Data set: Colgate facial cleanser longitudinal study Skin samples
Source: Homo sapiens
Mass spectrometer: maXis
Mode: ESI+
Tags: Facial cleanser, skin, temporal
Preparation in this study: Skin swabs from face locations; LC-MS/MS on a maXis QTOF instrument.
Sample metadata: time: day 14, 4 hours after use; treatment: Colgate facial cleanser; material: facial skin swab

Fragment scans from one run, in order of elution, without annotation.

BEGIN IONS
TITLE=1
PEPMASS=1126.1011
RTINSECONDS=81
188.070 45
189.074 5
205.097 100
206.100 14
922.005 31
923.014 6
END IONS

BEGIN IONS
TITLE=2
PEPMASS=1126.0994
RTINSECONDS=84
188.071 50
189.076 5
205.097 100
206.100 16
207.103 2
790.004 3
922.012 27
923.021 5
END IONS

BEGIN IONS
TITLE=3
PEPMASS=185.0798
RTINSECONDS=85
98.971 15
131.087 21
149.095 16
163.121 18
168.105 5
185.079 100
END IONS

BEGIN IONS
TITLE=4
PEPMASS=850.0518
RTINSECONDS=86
227.922 5
236.958 6
320.910 4
431.939 4
563.986 4
655.971 5
675.980 14
808.000 100
809.003 15
850.045 26
END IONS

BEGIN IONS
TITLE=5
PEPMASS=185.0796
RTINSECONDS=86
117.976 79
140.077 100
179.984 25
END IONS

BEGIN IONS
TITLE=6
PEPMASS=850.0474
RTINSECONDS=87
228.913 4
451.949 4
523.958 4
563.965 11
583.993 5
655.967 6
675.974 16
808.002 100
809.007 13
850.049 40
END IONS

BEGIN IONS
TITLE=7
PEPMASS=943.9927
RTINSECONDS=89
209.893 2
307.195 4
321.928 5
585.239 1
641.147 4
747.982 3
792.240 2
819.091 3
910.490 2
943.995 100
END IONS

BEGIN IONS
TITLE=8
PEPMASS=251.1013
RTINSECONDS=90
109.101 16
201.007 16
229.133 9
233.226 21
251.102 100
END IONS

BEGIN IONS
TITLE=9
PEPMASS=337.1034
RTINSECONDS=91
219.115 63
240.116 66
247.116 100
253.143 53
275.190 40
310.347 22
313.142 40
318.108 58
331.110 87
END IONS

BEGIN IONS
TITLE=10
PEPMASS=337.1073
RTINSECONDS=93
160.089 12
165.094 8
191.122 16
219.100 10
279.163 10
317.207 10
319.132 7
322.245 10
335.250 7
337.106 100
END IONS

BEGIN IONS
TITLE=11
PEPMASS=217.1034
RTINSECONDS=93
172.127 100
199.127 60
END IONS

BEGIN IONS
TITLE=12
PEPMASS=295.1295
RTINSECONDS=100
83.081 25
164.099 23
166.084 70
232.103 23
233.104 21
254.994 19
277.126 22
293.118 33
293.209 38
295.131 100
END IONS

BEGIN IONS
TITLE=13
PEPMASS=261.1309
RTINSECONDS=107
86.096 12
169.089 12
181.123 11
187.091 8
188.065 7
205.015 8
215.132 9
221.150 11
227.129 7
261.127 100
END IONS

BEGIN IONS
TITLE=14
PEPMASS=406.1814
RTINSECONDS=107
110.067 13
183.114 100
184.114 18
211.108 30
239.113 23
291.133 12
306.116 12
343.202 14
377.144 19
397.682 12
END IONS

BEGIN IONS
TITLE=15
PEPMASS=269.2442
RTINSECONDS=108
95.079 30
97.102 26
185.073 26
185.159 23
193.092 22
219.210 26
229.217 100
251.246 26
253.133 28
266.823 22
END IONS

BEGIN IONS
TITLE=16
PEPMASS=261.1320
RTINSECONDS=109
97.072 6
184.139 7
186.031 6
188.073 5
203.066 7
204.137 7
205.092 9
207.140 5
216.110 7
261.133 100
END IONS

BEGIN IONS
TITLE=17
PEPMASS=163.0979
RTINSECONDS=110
89.058 12
120.082 9
145.087 100
END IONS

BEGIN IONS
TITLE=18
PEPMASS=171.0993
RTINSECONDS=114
97.102 16
143.995 8
162.006 13
171.101 100
END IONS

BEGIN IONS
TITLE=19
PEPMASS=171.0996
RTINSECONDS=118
143.998 5
171.100 100
END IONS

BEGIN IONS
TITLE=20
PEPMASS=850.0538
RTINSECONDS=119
227.928 5
332.978 6
359.945 5
563.968 5
675.984 13
695.984 6
808.001 100
809.005 13
810.019 8
850.045 37
END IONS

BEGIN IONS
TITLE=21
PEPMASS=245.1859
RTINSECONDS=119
85.026 12
86.094 12
102.057 23
103.076 12
181.061 9
227.971 10
245.188 100
END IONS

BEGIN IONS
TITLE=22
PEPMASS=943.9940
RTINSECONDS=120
276.094 10
347.045 14
356.057 15
407.090 18
433.025 24
442.167 10
501.175 21
565.106 9
712.351 9
943.995 100
END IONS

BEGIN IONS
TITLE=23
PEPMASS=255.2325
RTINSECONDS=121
98.973 19
136.076 58
191.177 26
208.092 29
209.107 19
219.212 19
225.111 20
237.226 100
253.144 20
255.235 74
END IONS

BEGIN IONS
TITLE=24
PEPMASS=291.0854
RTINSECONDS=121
137.061 22
139.039 96
161.061 27
165.054 34
166.053 25
176.095 32
197.186 20
207.062 24
245.093 39
291.084 100
END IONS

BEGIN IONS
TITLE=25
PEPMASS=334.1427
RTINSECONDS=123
111.114 22
188.070 41
189.078 26
201.121 18
205.098 55
254.151 17
270.133 18
277.208 19
311.200 17
334.138 100
END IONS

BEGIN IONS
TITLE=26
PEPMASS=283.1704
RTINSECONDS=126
83.086 30
107.967 37
115.074 32
133.086 100
223.097 31
225.109 29
239.095 44
241.219 43
241.995 30
243.230 40
END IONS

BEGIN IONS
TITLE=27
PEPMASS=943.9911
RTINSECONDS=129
159.078 17
184.077 18
215.060 15
221.074 26
241.119 17
368.213 20
413.125 12
486.055 15
548.258 15
943.997 100
END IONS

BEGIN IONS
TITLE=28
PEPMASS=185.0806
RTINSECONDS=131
84.080 11
125.051 16
129.108 21
146.960 15
154.060 20
161.971 10
166.099 11
185.080 100
END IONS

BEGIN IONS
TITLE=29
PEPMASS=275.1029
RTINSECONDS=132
159.092 88
168.086 36
184.075 65
185.076 22
194.065 34
202.082 64
229.103 25
232.152 60
267.102 23
275.105 100
END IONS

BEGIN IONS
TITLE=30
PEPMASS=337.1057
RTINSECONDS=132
84.079 9
195.106 11
221.140 9
262.160 15
277.210 11
318.136 10
321.130 11
331.220 11
335.158 9
337.104 100
END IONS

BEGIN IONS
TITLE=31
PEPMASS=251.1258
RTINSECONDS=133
178.090 12
193.143 16
227.954 11
233.098 12
244.982 14
245.110 6
251.129 100
END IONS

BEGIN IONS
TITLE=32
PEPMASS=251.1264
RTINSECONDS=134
76.035 60
109.062 51
110.077 97
120.076 100
147.107 79
187.110 71
199.130 82
235.200 61
241.025 62
243.050 77
END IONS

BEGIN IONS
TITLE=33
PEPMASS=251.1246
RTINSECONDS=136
188.078 4
191.114 11
192.073 13
228.013 15
233.061 14
242.148 13
245.105 9
246.101 6
251.128 100
END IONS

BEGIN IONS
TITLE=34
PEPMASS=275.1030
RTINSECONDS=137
133.065 19
159.090 100
160.097 29
167.069 25
184.077 43
193.131 18
199.125 20
202.087 95
231.115 24
275.103 97
END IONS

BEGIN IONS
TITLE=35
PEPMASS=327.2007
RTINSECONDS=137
118.084 21
133.086 39
177.116 28
215.149 17
229.110 16
229.152 18
285.131 17
285.279 24
286.281 21
327.205 100
END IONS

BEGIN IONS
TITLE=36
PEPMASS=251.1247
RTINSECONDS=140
86.098 11
113.076 6
152.072 11
198.111 9
241.067 10
246.102 8
247.092 8
251.128 100
END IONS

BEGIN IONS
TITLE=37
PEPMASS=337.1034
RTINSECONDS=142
86.098 10
159.113 14
186.131 8
211.115 11
231.090 8
235.046 9
261.156 11
276.029 11
320.281 9
337.104 100
END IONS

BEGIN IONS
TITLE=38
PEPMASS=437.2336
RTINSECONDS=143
86.095 83
165.047 60
224.060 91
243.137 100
296.107 59
296.873 63
305.140 56
339.169 66
341.199 58
387.190 53
END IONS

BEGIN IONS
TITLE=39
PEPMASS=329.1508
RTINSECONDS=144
102.057 37
118.090 38
119.049 65
136.075 91
169.139 100
172.131 47
198.126 43
213.158 37
269.134 38
329.155 62
END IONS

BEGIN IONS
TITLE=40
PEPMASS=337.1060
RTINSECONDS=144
120.077 14
121.085 16
163.076 14
172.122 11
182.079 13
243.103 15
261.154 14
311.193 10
317.006 15
337.108 100
END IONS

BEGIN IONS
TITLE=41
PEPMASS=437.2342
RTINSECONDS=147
153.098 12
187.109 10
191.061 10
267.117 11
285.138 10
381.211 11
420.137 10
428.131 9
435.171 11
437.240 100
END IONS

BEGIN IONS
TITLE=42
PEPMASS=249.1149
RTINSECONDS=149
110.073 16
124.086 9
126.972 9
160.084 11
162.100 10
189.085 12
191.105 20
203.079 12
219.100 9
249.114 100
END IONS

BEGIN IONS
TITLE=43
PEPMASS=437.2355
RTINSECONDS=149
179.069 5
239.091 4
287.050 4
296.145 4
305.114 7
333.148 4
360.244 5
433.978 4
435.281 4
437.235 100
END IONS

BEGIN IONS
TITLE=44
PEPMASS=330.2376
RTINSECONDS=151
107.049 47
123.118 29
159.072 53
164.103 35
171.155 25
218.125 25
229.067 25
237.223 27
269.136 100
311.185 44
END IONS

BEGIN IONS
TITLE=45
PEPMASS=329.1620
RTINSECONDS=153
107.050 44
149.102 19
171.145 27
173.060 31
199.142 48
213.159 23
269.136 100
271.117 19
321.211 19
327.251 21
END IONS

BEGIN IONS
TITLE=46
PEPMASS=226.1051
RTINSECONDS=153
106.076 13
113.023 16
133.105 9
139.072 7
167.032 7
205.096 12
207.048 4
226.105 100
END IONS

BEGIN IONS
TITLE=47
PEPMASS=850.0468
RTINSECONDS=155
431.955 5
451.967 9
511.593 5
523.971 6
544.966 7
563.968 13
675.972 22
808.007 100
809.001 17
850.048 30
END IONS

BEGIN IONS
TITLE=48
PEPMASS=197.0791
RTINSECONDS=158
99.080 13
118.090 3
197.076 100
END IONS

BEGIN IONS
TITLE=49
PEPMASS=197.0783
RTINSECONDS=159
91.056 11
197.080 100
END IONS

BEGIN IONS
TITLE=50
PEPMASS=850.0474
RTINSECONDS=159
175.987 7
267.160 7
319.931 10
543.957 8
563.959 8
655.966 6
675.982 10
807.994 100
808.991 21
850.040 46
END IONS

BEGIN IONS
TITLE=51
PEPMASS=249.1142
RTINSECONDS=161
99.047 4
157.047 6
159.077 14
189.040 4
204.075 8
207.061 3
208.069 6
231.106 4
241.035 6
249.114 100
END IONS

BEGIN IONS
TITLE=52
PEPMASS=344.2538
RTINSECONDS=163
178.063 34
181.048 100
182.050 41
185.164 72
213.157 92
229.153 31
263.108 32
309.115 40
325.102 51
344.250 58
END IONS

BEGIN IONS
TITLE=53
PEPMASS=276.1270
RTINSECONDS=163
154.124 31
172.135 12
193.192 13
198.128 15
212.117 16
218.099 15
220.098 18
258.124 14
259.129 14
276.124 100
END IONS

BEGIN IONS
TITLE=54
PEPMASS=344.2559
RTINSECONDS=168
181.046 74
185.085 25
185.163 62
199.180 32
213.157 100
319.107 26
325.088 28
326.248 27
342.210 29
344.253 88
END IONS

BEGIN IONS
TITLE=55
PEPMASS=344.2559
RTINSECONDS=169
132.109 19
163.077 31
181.050 100
182.082 21
185.161 44
213.157 33
231.168 21
245.186 35
325.093 25
344.255 22
END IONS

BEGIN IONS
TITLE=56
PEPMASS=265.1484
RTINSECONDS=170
120.078 7
173.059 6
191.114 6
194.120 28
195.120 9
204.071 6
220.139 6
249.113 100
255.051 10
265.150 27
END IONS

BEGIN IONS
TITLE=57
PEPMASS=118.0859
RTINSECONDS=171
105.520 23
118.085 100
END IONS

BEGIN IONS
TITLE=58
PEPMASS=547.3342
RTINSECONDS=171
89.062 43
133.087 63
177.113 68
178.112 23
221.141 23
265.173 20
283.176 25
327.208 43
545.200 24
547.337 100
END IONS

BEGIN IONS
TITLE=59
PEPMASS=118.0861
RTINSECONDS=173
118.028 12
118.087 100
END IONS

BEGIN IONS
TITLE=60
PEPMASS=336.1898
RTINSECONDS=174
135.084 91
166.089 100
205.104 86
208.855 91
217.153 87
237.014 86
271.211 87
278.151 80
298.199 81
336.193 95
END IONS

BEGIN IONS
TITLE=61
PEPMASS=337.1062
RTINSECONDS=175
123.078 14
171.115 16
227.128 20
253.105 16
277.114 27
313.175 14
319.169 18
320.192 20
331.223 21
337.103 100
END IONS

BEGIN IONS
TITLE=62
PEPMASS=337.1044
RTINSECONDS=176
148.059 19
166.091 18
169.132 21
177.061 19
233.166 18
237.163 16
299.213 25
327.059 18
335.231 19
337.105 100
END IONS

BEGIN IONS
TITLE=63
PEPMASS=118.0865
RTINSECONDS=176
118.086 100
118.122 15
END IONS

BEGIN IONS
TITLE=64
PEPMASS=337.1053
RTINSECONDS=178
149.097 11
151.091 10
166.052 10
178.002 14
213.152 11
233.071 17
253.121 12
311.179 11
335.150 21
337.106 100
END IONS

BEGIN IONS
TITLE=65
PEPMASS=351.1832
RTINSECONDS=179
130.069 15
143.005 15
170.065 21
220.116 16
299.106 15
328.157 21
335.139 34
340.205 16
349.187 22
351.187 100
END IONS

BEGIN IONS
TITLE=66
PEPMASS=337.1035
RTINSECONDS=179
97.037 9
156.073 9
175.101 11
191.074 10
233.070 10
239.133 10
311.187 9
315.143 8
318.222 10
337.103 100
END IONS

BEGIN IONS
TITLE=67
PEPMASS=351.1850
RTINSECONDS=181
130.064 100
132.077 36
150.064 35
155.079 32
160.098 37
172.986 42
276.972 45
333.211 47
335.130 44
335.164 63
END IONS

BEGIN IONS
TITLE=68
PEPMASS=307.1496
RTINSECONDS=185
89.058 12
141.109 12
151.072 9
161.134 8
217.119 9
229.086 16
231.142 10
263.162 9
291.156 10
307.147 100
END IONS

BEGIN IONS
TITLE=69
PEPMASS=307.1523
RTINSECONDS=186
93.065 8
180.093 9
205.115 7
206.104 9
216.122 6
222.198 7
242.114 6
273.189 8
305.147 10
307.154 100
END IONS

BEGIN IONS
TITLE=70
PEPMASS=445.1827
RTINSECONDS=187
111.081 6
120.079 12
263.134 6
284.144 6
313.112 6
316.126 7
409.215 6
428.255 6
443.182 8
445.186 100
END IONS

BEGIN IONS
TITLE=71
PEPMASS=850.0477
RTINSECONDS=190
359.954 13
543.963 19
563.962 12
655.970 17
675.982 8
676.994 8
695.994 10
808.002 100
808.998 46
850.041 42
END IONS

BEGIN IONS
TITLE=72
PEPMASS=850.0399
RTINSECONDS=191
245.936 10
299.927 4
340.929 5
359.946 4
451.960 5
563.979 6
675.985 15
808.007 100
809.007 19
850.051 32
END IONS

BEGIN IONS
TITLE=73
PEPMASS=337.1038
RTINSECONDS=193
131.050 21
158.089 15
167.091 15
205.178 14
231.096 19
257.184 16
271.154 15
322.194 16
335.188 24
337.101 100
END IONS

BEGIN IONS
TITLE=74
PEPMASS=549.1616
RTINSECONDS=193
107.047 10
127.037 9
181.054 11
206.055 9
244.095 9
311.188 13
341.172 8
528.155 8
547.563 10
549.163 100
END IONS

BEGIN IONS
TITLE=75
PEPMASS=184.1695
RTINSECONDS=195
156.141 62
159.968 13
164.950 15
179.981 17
184.167 100
END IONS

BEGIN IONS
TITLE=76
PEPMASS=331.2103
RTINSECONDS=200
149.061 30
171.112 9
173.114 11
175.095 12
192.138 10
205.046 9
233.132 12
271.239 9
287.137 11
331.211 100
END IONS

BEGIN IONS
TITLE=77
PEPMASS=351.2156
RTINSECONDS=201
99.083 7
167.104 5
197.132 5
216.146 5
253.125 5
315.152 5
333.199 18
349.166 8
349.203 7
351.211 100
END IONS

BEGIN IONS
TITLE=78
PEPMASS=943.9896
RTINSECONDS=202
233.072 13
309.160 16
401.147 11
439.191 13
442.195 12
474.174 12
562.096 13
725.309 13
904.292 12
944.003 100
END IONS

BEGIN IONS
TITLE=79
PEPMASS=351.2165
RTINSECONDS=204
184.101 8
201.100 9
235.092 11
276.168 9
305.251 9
329.169 8
335.218 9
349.157 11
349.197 14
351.212 100
END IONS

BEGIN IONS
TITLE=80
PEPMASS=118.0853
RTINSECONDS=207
117.091 24
118.087 100
118.292 3
END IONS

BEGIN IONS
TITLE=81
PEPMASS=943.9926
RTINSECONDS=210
130.052 19
227.084 21
266.140 15
311.131 17
331.118 19
349.204 14
371.255 15
414.264 15
428.109 15
943.986 100
END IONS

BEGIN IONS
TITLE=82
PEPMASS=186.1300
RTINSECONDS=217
75.028 20
127.075 26
144.087 16
151.108 13
159.983 17
163.113 62
164.122 22
169.123 20
181.124 14
186.130 100
END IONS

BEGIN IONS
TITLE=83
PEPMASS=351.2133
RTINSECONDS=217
155.062 14
166.087 20
193.122 20
219.140 19
220.100 16
277.212 16
308.189 18
317.154 19
349.198 100
351.216 71
END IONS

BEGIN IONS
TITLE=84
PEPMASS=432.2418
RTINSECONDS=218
113.069 10
121.100 8
143.091 9
161.094 10
173.113 10
275.129 8
293.210 100
416.268 9
430.342 10
432.239 14
END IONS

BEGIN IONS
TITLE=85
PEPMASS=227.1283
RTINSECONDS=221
95.082 12
121.102 13
127.120 14
131.086 10
140.997 12
169.116 11
193.118 10
196.205 10
209.156 9
227.131 100
END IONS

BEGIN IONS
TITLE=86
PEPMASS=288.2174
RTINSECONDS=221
85.030 45
124.089 34
152.110 32
156.075 29
225.080 55
227.133 100
246.205 57
247.128 43
254.173 32
270.178 39
END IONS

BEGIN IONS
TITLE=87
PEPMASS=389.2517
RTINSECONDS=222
123.048 9
137.054 9
142.054 8
167.154 9
173.112 10
276.091 10
337.104 9
340.101 9
351.131 9
389.252 100
END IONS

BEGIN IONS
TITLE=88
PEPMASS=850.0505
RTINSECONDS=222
227.927 7
276.980 3
471.952 4
543.982 4
563.963 9
583.992 3
675.985 13
808.002 100
809.009 15
850.054 46
END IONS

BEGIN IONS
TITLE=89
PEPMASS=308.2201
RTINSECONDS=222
107.084 6
162.090 5
180.134 6
187.147 8
193.138 6
193.894 5
234.183 7
290.216 15
291.211 9
308.218 100
END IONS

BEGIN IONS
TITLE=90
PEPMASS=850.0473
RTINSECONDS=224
245.935 6
299.929 6
328.979 6
471.973 6
543.961 7
563.969 8
675.988 15
808.002 100
809.003 17
850.051 39
END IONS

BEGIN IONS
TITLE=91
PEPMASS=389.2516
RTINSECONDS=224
99.042 14
149.025 21
188.069 13
213.120 11
277.135 13
333.237 12
334.230 10
357.145 10
372.271 17
389.249 100
END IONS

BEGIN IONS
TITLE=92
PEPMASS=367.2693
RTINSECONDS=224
83.022 51
117.089 45
123.078 58
191.151 74
204.181 44
269.140 54
348.220 86
349.222 48
365.207 100
365.230 87
END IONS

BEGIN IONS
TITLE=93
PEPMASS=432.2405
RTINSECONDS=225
139.111 15
161.096 12
165.127 15
173.019 12
243.121 16
304.115 21
311.223 31
368.226 12
414.236 19
432.240 100
END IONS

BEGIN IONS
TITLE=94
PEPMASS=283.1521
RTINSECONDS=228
89.064 16
97.102 21
149.136 10
163.153 14
191.183 16
203.172 14
225.229 11
247.248 10
265.249 13
283.150 100
END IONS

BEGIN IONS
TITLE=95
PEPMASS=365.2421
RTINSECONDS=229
137.166 77
178.096 67
184.169 73
244.153 67
283.252 73
303.072 78
303.198 82
305.143 100
305.226 84
348.133 71
END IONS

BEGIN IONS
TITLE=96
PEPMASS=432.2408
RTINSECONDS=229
173.117 11
207.077 12
225.103 11
255.149 11
276.126 14
293.213 12
294.224 10
414.231 12
416.226 11
432.244 100
END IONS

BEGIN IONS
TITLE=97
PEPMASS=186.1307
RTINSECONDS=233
90.886 18
97.098 17
109.104 27
125.096 45
126.095 25
154.089 24
163.113 100
181.120 52
181.948 24
186.133 73
END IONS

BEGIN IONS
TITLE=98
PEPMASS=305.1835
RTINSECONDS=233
115.078 22
125.060 23
184.130 16
199.146 26
245.153 100
246.151 24
269.039 26
285.138 16
303.122 23
303.236 24
END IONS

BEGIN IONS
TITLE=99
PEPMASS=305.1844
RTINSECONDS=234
125.095 15
127.077 15
152.096 19
163.049 24
245.149 100
246.150 64
271.147 13
283.038 15
287.148 24
305.181 36
END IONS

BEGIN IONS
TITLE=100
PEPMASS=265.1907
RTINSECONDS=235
87.059 17
153.100 51
185.994 19
187.147 100
204.177 19
222.180 54
223.085 20
229.154 18
237.080 25
247.176 31
END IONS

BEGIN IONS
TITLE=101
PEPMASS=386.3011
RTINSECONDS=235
160.139 31
209.153 22
226.140 18
227.177 100
242.179 22
273.210 39
279.167 17
284.248 30
285.273 32
386.302 33
END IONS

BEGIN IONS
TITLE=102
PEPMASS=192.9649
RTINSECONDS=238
135.115 33
143.036 17
169.964 51
174.955 95
175.153 17
175.959 29
184.063 14
192.964 100
END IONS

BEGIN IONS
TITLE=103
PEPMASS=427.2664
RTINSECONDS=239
232.173 10
310.182 11
333.161 10
349.161 9
366.261 9
367.172 13
408.215 12
425.259 14
425.335 9
427.272 100
END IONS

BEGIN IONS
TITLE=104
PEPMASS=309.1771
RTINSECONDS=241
107.075 10
130.052 10
149.132 8
187.104 11
227.124 11
261.263 7
278.078 8
291.162 10
291.197 14
309.180 100
END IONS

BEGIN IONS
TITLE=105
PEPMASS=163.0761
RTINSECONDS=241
163.075 100
END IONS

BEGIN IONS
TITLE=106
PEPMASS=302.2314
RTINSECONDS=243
111.042 6
151.050 7
180.131 13
181.046 11
228.098 9
237.054 15
243.159 14
249.149 14
284.199 8
302.228 100
END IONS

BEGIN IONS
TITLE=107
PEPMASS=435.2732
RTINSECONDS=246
129.056 19
182.153 14
250.155 12
297.181 18
305.257 13
335.190 11
356.337 11
416.273 20
433.235 33
435.272 100
END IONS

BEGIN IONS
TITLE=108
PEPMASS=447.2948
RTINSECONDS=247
149.059 14
171.103 15
293.183 11
361.219 13
412.282 14
427.235 10
428.240 17
429.217 12
445.214 10
447.297 100
END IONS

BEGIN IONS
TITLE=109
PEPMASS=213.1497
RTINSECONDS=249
93.069 54
107.048 26
107.083 39
111.082 32
135.114 29
159.115 25
177.128 100
195.132 50
196.002 22
213.152 60
END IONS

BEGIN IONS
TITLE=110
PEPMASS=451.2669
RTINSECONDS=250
91.054 12
122.026 19
156.077 19
183.122 12
253.132 13
293.218 14
412.847 13
432.293 12
449.253 26
451.263 100
END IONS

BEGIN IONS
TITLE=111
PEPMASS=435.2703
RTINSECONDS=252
109.067 80
139.051 72
177.130 98
191.140 73
199.137 63
262.894 64
306.184 69
313.217 62
417.256 62
433.248 100
END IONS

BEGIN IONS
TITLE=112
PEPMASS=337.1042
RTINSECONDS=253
137.098 13
202.127 13
219.105 13
293.100 12
302.168 16
312.105 14
318.252 17
329.660 16
335.203 23
337.099 100
END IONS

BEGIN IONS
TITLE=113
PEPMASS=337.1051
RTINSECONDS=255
111.117 13
161.092 8
206.111 10
209.127 8
277.169 16
319.310 10
320.207 10
321.265 9
335.223 8
337.109 100
END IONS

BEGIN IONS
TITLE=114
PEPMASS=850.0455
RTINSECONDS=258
226.920 5
246.919 5
389.982 5
416.149 6
451.949 7
523.950 6
675.991 10
808.001 100
809.001 27
850.054 49
END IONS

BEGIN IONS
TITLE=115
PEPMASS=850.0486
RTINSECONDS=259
207.064 16
227.922 10
543.950 8
563.966 8
635.971 11
655.971 15
675.981 22
807.999 100
809.001 47
850.050 37
END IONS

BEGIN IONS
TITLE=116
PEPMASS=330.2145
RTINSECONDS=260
149.059 15
182.087 33
183.093 16
195.093 11
197.131 12
212.167 14
277.193 14
284.208 13
285.226 12
330.213 100
END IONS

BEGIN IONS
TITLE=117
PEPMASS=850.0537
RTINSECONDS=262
245.936 7
263.055 6
359.943 6
411.940 9
431.948 7
543.965 10
675.979 9
807.993 100
808.997 18
850.050 15
END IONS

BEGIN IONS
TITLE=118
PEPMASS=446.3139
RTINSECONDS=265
93.047 4
110.069 5
156.076 100
157.079 12
207.108 4
249.116 3
303.167 4
369.251 4
386.245 4
410.256 4
END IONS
